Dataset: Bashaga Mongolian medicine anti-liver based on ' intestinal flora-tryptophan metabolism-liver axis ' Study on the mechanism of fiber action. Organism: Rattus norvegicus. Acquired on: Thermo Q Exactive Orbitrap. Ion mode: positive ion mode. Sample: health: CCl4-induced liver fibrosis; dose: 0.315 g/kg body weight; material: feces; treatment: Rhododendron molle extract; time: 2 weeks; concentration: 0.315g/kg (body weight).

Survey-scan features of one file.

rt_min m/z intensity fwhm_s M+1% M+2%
4.17 461.289 4.4e5 34 - -
4.17 819.318 4.4e5 11 - -
4.17 425.268 4.3e5 49 - -
4.17 171.117 4.0e5 45 - -
4.17 401.232 3.6e5 39 - -
4.21 429.152 2.5e6 13 - -
4.21 405.264 2.3e6 28 37 -
4.21 568.253 1.6e6 9 - -
4.21 437.440 1.5e6 6 - -
4.21 627.243 1.2e6 6 - -
4.21 201.231 1.0e6 9 - -
4.21 645.254 9.7e5 17 - -
4.21 281.138 9.0e5 9 - -
4.21 373.305 8.9e5 13 - -
4.21 317.211 7.8e5 64 - -
4.21 341.247 7.4e5 17 - -
4.21 474.330 7.2e5 19 - -
4.21 547.274 6.8e5 9 - -
4.21 461.326 6.5e5 78 - -
4.21 403.175 6.4e5 11 - -
4.21 397.257 5.6e5 43 - -
4.21 375.253 5.4e5 32 - -
4.21 247.133 5.3e5 45 - -
4.21 563.355 5.2e5 41 - -
4.21 157.101 5.2e5 62 - -
4.21 128.143 5.2e5 19 - -
4.21 227.091 5.1e5 9 - -
4.21 463.342 4.7e5 15 - -
4.21 667.235 4.7e5 9 - -
4.24 363.300 2.7e6 17 - -
4.24 200.245 2.4e6 11 - -
4.24 305.186 1.6e6 11 - -
4.24 403.248 1.4e6 39 - -
4.24 442.316 1.4e6 9 - -
4.24 445.295 1.3e6 58 25 -
4.24 613.359 9.9e5 13 46 -
4.24 385.128 9.7e5 9 - -
4.24 653.256 9.1e5 9 - -
4.24 384.238 7.8e5 24 - -
4.24 404.252 6.8e5 17 - -
4.24 637.225 6.8e5 11 - -
4.24 419.170 6.2e5 30 - -
4.24 155.994 5.9e5 86 - -
4.24 317.247 5.5e5 9 - -
4.24 223.988 4.6e5 91 - -
4.24 433.243 4.3e5 24 - -
4.24 191.143 4.2e5 56 - -
4.24 193.159 3.7e5 19 - -
4.24 489.284 3.4e5 15 - -
4.28 408.395 2.2e6 9 26 -
4.28 427.267 1.9e6 11 - -
4.28 321.242 8.7e5 49 - -
4.28 615.243 8.2e5 11 - -
4.28 607.215 7.4e5 17 - -
4.28 299.237 7.4e5 19 - -
4.28 335.236 6.1e5 9 - -
4.28 357.311 5.6e5 9 - -
4.28 505.315 5.0e5 67 - -
4.28 428.287 4.0e5 22 - -
4.28 383.258 2.8e5 52 - -
4.28 140.951 2.3e5 24 - -
4.31 401.161 1.8e6 11 20 -
4.31 347.243 1.6e6 9 - -
4.31 329.232 1.5e6 11 - -
4.31 287.200 8.6e5 28 - -
4.31 401.268 8.3e5 15 - -
4.31 597.232 7.9e5 9 - -
4.31 385.237 7.3e5 47 - -
4.31 399.253 6.1e5 13 - -
4.31 457.256 5.5e5 9 - -
4.31 411.258 4.7e5 13 - -
4.31 257.190 4.5e5 26 - -
4.31 265.216 4.3e5 9 - -
4.31 271.649 4.2e5 15 - -
4.31 433.295 3.2e5 13 - -
4.31 458.298 2.4e5 45 - -
4.31 153.993 2.4e5 34 - -
4.31 367.227 2.2e5 15 - -
4.31 435.274 2.1e5 9 - -
4.35 164.107 2.7e6 6 - -
4.35 182.118 2.2e6 6 - -
4.35 333.206 1.2e6 49 - -
4.35 417.263 9.9e5 26 - -
4.35 247.180 7.8e5 6 - -
4.35 361.237 5.1e5 37 - -
4.35 416.246 3.9e5 26 - -
4.35 613.227 3.1e5 11 - -
4.35 305.211 2.6e5 26 - -
4.39 219.102 2.5e6 9 - -
4.39 367.332 1.5e6 9 - -
4.39 245.154 1.1e6 11 - -
4.39 130.065 8.5e5 9 - -
4.39 277.143 7.4e5 21 - -
4.39 301.162 4.8e5 9 - -
4.39 489.358 4.7e5 54 - -
4.39 593.235 4.5e5 13 - -
4.39 429.369 4.4e5 9 - -
4.39 279.180 4.0e5 9 - -
4.39 417.225 3.4e5 48 - -
4.39 427.356 2.8e5 17 - -
4.42 487.305 2.7e6 15 29 -
4.42 472.349 1.7e6 13 - -
4.42 333.263 1.2e6 9 - -
4.42 315.253 1.1e6 11 - -
4.42 214.253 9.8e5 11 - -
4.42 298.274 9.4e5 9 - -
4.42 384.259 6.6e5 11 - -
4.42 463.214 6.3e5 6 - -
4.42 421.258 6.0e5 15 - -
4.42 261.221 4.8e5 6 - -
4.42 359.221 4.1e5 32 - -
4.42 225.076 3.8e5 11 - -
4.42 387.183 3.7e5 9 - -
4.42 261.185 3.4e5 43 - -
4.42 317.175 2.8e5 13 - -
4.46 910.723 1.8e6 9 55 -
4.46 423.325 1.7e6 11 33 -
4.46 347.306 6.5e5 9 - -
4.46 405.315 5.9e5 11 - -
4.46 303.232 5.0e5 66 - -
4.46 501.283 3.3e5 19 - -
4.46 419.278 3.1e5 43 - -
4.46 877.324 2.7e5 17 - -
4.49 333.242 2.6e6 13 24 -
4.49 485.326 2.4e6 22 - -
4.49 467.315 1.9e6 19 30 -
4.49 443.316 1.1e6 50 34 -
4.49 150.091 1.0e6 9 - -
4.49 345.133 8.1e5 11 - -
4.49 475.305 5.9e5 56 - -
4.49 379.247 5.0e5 24 - -
4.49 323.222 3.0e5 15 - -
4.49 132.102 2.7e5 41 - -
4.49 199.975 2.7e5 11 - -
4.49 454.303 2.6e5 32 - -
4.49 343.227 2.5e5 71 - -
4.53 295.227 1.6e6 32 - -
4.53 114.092 1.4e6 78 - -
4.53 353.232 1.1e6 56 - -
4.53 385.273 5.1e5 22 - -
4.53 323.258 2.7e5 13 - -
4.53 435.288 2.5e5 15 - -
4.57 926.718 2.6e6 9 57 -
4.57 437.303 2.1e6 15 25 -
4.57 267.195 1.6e6 9 - -
4.57 637.215 1.0e6 6 - -
4.57 123.044 1.0e6 13 - -
4.57 389.196 9.7e5 15 - -
4.57 475.342 8.5e5 37 - -
4.57 447.272 6.8e5 17 - -
4.57 519.332 6.6e5 24 - -
4.57 407.206 5.8e5 11 - -
4.57 393.225 4.8e5 41 - -
4.57 503.299 4.6e5 62 - -
4.57 515.299 4.2e5 24 - -
4.57 457.368 4.1e5 22 - -
4.57 831.282 3.5e5 9 - -
4.57 285.206 3.2e5 9 - -
4.57 471.274 2.6e5 43 - -
4.57 421.273 2.6e5 22 - -
4.57 449.287 2.4e5 9 - -
4.60 377.196 2.6e6 11 - -
4.60 293.650 2.4e6 11 28 -
4.60 817.581 2.3e6 9 59 -
4.60 159.117 2.1e6 11 - -
4.60 343.263 2.1e6 11 - -
4.60 339.170 2.1e6 9 - -
4.60 489.321 1.6e6 28 31 -
4.60 294.651 1.6e6 11 44 -
4.60 299.128 1.6e6 11 - -
4.60 351.253 1.3e6 9 - -
4.60 431.277 1.3e6 11 - -
4.60 415.321 1.2e6 17 32 -
4.60 313.216 1.2e6 11 - -
4.60 491.335 1.1e6 11 28 -
4.60 161.133 1.0e6 11 - -
4.60 173.133 1.0e6 13 - -
4.60 469.295 9.9e5 15 - -
4.60 319.242 9.2e5 9 - -
4.60 147.117 9.1e5 26 - -
4.60 273.137 8.9e5 11 - -
4.60 550.246 8.2e5 11 - -
4.60 246.121 8.1e5 9 - -
4.60 445.256 7.4e5 15 - -
4.60 341.175 6.8e5 6 - -
4.60 325.200 6.7e5 17 - -
4.60 341.139 6.2e5 11 - -
4.60 277.676 5.7e5 11 - -
4.60 412.235 5.4e5 13 - -
4.60 267.159 5.3e5 19 - -
4.60 221.117 5.1e5 11 - -
4.60 199.148 5.0e5 13 - -
4.60 255.127 4.8e5 9 - -
4.60 165.127 4.7e5 13 - -
4.60 213.164 4.5e5 13 - -
4.60 259.169 4.2e5 15 - -
4.60 231.174 3.9e5 43 - -
4.60 477.283 3.7e5 13 - -
4.60 105.070 3.5e5 28 - -
4.60 115.964 2.6e5 71 - -
4.60 117.070 2.4e5 9 - -
4.60 549.340 2.2e5 28 - -
4.64 651.240 2.3e6 9 38 -
4.64 413.305 2.2e6 39 - -
4.64 429.118 2.1e6 9 - -
4.64 473.363 1.7e6 11 - -
4.64 453.336 1.6e6 17 - -
4.64 277.143 1.5e6 9 - -
4.64 337.237 1.4e6 24 20 -
4.64 486.329 1.2e6 19 - -
4.64 635.209 1.0e6 11 - -
4.64 484.363 8.7e5 9 - -
4.64 395.241 8.4e5 22 - -
4.64 110.522 8.3e5 22 - -
4.64 646.284 7.9e5 9 - -
4.64 456.355 7.8e5 11 - -
4.64 365.232 7.7e5 11 - -
4.64 242.248 7.4e5 9 - -
4.64 457.295 7.2e5 73 - -
4.64 175.148 6.9e5 32 - -
4.64 289.216 6.9e5 19 - -
4.64 547.360 5.6e5 52 37 -
4.64 329.211 5.6e5 15 - -
4.64 630.254 5.2e5 9 - -
4.64 427.354 5.2e5 6 - -
4.64 629.259 5.0e5 9 - -
4.64 433.331 5.0e5 71 - -
4.64 504.240 4.9e5 11 - -
4.64 410.410 4.8e5 9 - -
4.64 619.313 4.2e5 13 - -
4.64 545.344 4.0e5 45 - -
4.64 449.305 3.7e5 9 - -
4.64 237.076 3.2e5 9 - -
4.64 660.379 3.1e5 13 - -
4.64 227.179 3.1e5 9 - -
4.64 273.221 2.9e5 22 - -
4.64 229.159 2.8e5 28 - -
4.64 399.289 2.8e5 52 - -
4.64 130.967 2.7e5 80 - -
4.64 491.282 2.7e5 11 - -
4.64 347.185 2.2e5 19 - -
4.67 334.295 2.3e6 9 - -
4.67 347.222 2.1e6 11 - -
4.67 503.336 2.0e6 13 33 -
4.67 471.347 1.4e6 41 - -
4.67 425.305 7.7e5 124 - -
4.67 301.216 5.7e5 37 - -
4.67 393.315 4.7e5 19 - -
4.67 427.267 4.3e5 9 - -
4.67 307.190 4.0e5 22 - -
4.67 166.086 2.4e5 35 - -
4.71 177.055 2.3e6 9 - -
4.71 362.326 2.0e6 9 - -
4.71 459.347 1.5e6 19 32 -
4.71 356.295 1.0e6 9 - -
4.71 374.304 9.4e5 13 - -
4.71 411.326 7.6e5 17 - -
4.71 403.284 4.7e5 17 - -
4.71 442.280 4.7e5 32 - -
4.71 817.302 2.7e5 13 - -
4.75 441.336 2.8e6 15 32 -
4.75 316.285 2.6e6 9 - -
4.75 461.300 1.5e6 9 - -
4.75 253.216 1.4e6 9 - -
4.75 401.159 9.3e5 17 - -
4.75 151.075 8.6e5 11 - -
4.75 235.206 7.9e5 6 - -
4.75 621.230 7.3e5 20 47 -
4.75 247.133 6.0e5 6 - -
4.75 439.357 6.0e5 24 - -
4.75 217.195 4.6e5 9 - -
4.75 200.247 3.4e5 43 - -
4.78 149.133 2.4e6 11 12 -
4.78 421.307 1.7e6 17 26 -
4.78 326.105 1.4e6 9 - -
4.78 355.295 1.2e6 9 - -
4.78 373.305 6.3e5 13 - -
4.78 505.352 4.9e5 67 - -
4.78 195.102 3.6e5 11 - -
4.78 412.269 3.1e5 19 - -
4.78 387.182 2.6e5 15 - -
4.82 255.211 2.1e6 11 - -
4.82 538.353 1.2e6 13 45 -
4.82 311.237 1.1e6 11 - -
4.82 315.253 1.1e6 13 - -
4.82 227.164 1.1e6 9 - -
4.82 193.122 1.1e6 11 - -
4.82 556.363 1.0e6 15 - -
4.82 530.390 9.6e5 13 - -
4.82 482.330 9.4e5 11 - -
4.82 333.263 8.6e5 15 - -
4.82 520.342 8.1e5 9 51 -
4.82 244.263 7.2e5 9 - -
4.82 272.258 6.3e5 11 - -
4.82 303.170 6.2e5 6 - -
4.82 673.289 5.4e5 9 - -
4.82 325.274 4.6e5 13 - -
4.82 136.022 4.5e5 11 - -
4.82 823.316 4.3e5 9 - -
4.82 261.221 3.7e5 15 - -
4.82 359.258 3.4e5 17 - -
4.82 383.277 3.3e5 9 - -
4.82 349.321 3.2e5 9 - -
4.85 442.301 2.8e6 11 13 -
4.85 361.285 1.0e6 11 25 -
4.85 231.159 7.4e5 9 - -
4.85 259.096 6.8e5 9 - -
4.85 119.086 6.5e5 13 - -
4.85 258.243 6.0e5 13 - -
4.85 213.148 4.7e5 17 - -
4.85 447.256 4.5e5 9 - -
4.85 425.275 4.3e5 11 - -
4.85 323.184 3.6e5 15 - -
4.85 371.149 3.0e5 11 - -
4.89 473.362 2.3e6 11 28 -
4.89 517.315 9.7e5 13 24 -
4.89 480.315 5.5e5 13 - -
4.89 491.373 5.3e5 17 - -
4.89 197.081 3.9e5 9 - -
4.89 203.107 3.2e5 45 - -
4.89 417.263 2.1e5 13 - -
4.93 285.664 1.2e6 11 - -
4.93 465.330 1.1e6 9 - -
4.93 337.252 1.0e6 11 - -
4.93 419.330 9.6e5 11 - -
4.93 363.217 4.6e5 22 - -
4.93 357.170 4.2e5 11 - -
4.93 271.115 4.2e5 11 - -
4.93 429.337 2.9e5 58 - -
4.93 819.319 2.9e5 11 - -
4.96 275.201 1.3e6 11 - -
4.96 591.220 7.4e5 13 39 -
4.96 460.327 4.2e5 15 - -
4.96 597.233 3.5e5 13 - -
4.96 630.332 3.0e5 13 - -
4.96 294.214 2.4e5 33 - -
5.00 276.069 9.9e5 9 - -
5.00 429.261 5.4e5 18 - -
5.00 383.327 4.6e5 11 - -
5.00 314.305 3.7e5 9 - -
5.00 593.235 3.7e5 9 - -
5.00 307.263 3.2e5 35 - -
5.00 457.268 2.9e5 11 - -
5.00 718.421 2.8e5 15 - -
5.00 263.201 2.6e5 15 - -
5.04 288.290 7.8e5 17 - -
5.04 163.039 7.5e5 9 - -
5.04 544.369 6.7e5 17 - -
5.04 111.522 3.9e5 78 - -
5.04 433.310 3.9e5 15 - -
5.04 413.268 2.2e5 9 - -
5.07 378.311 1.4e6 9 - -
5.07 389.196 1.4e6 9 21 -
5.07 339.232 8.1e5 9 - -
5.07 269.211 7.1e5 9 - -
5.07 363.253 6.9e5 9 - -
5.07 251.200 6.3e5 13 - -
5.07 235.133 3.2e5 11 - -
5.07 287.222 3.0e5 9 - -
5.07 527.339 2.3e5 20 - -
5.07 178.991 2.3e5 41 - -
5.11 345.087 1.6e6 9 - -
5.11 456.280 8.7e5 15 - -
5.11 293.186 7.0e5 9 - -
5.11 256.263 6.2e5 15 - -
5.11 480.353 6.1e5 11 - -
5.11 422.243 5.9e5 9 - -
5.11 444.225 4.7e5 9 - -
5.11 667.236 3.3e5 11 - -
5.11 184.003 3.0e5 41 - -
5.11 305.186 2.9e5 9 - -
5.11 439.254 2.8e5 13 - -
5.11 130.065 2.7e5 9 - -
5.11 461.235 2.4e5 11 - -
5.14 405.263 2.7e6 11 28 -
5.14 165.091 7.5e5 9 - -
5.14 316.285 7.2e5 11 - -
5.14 354.191 4.9e5 9 - -
5.14 500.322 2.7e5 15 - -
5.14 319.190 2.6e5 13 - -
5.14 199.988 2.5e5 43 - -
5.14 153.011 2.4e5 48 - -
5.14 370.246 2.3e5 18 - -
5.18 228.269 2.1e6 11 13 -
5.18 413.374 2.0e6 11 - -
5.18 457.367 1.8e6 15 41 -
5.18 831.318 7.3e5 9 - -
5.18 480.315 6.6e5 11 - -
5.18 475.378 6.4e5 6 - -
5.18 382.331 6.2e5 6 - -
5.18 440.360 5.4e5 28 - -
5.18 445.257 5.3e5 9 - -
5.18 261.148 5.0e5 11 - -
5.18 434.265 4.8e5 9 - -
5.18 505.352 4.6e5 9 - -
5.18 455.278 4.2e5 47 - -
5.18 323.258 3.9e5 28 - -
5.18 205.122 2.7e5 17 - -
5.18 261.221 2.3e5 15 - -
5.18 132.531 2.3e5 33 - -
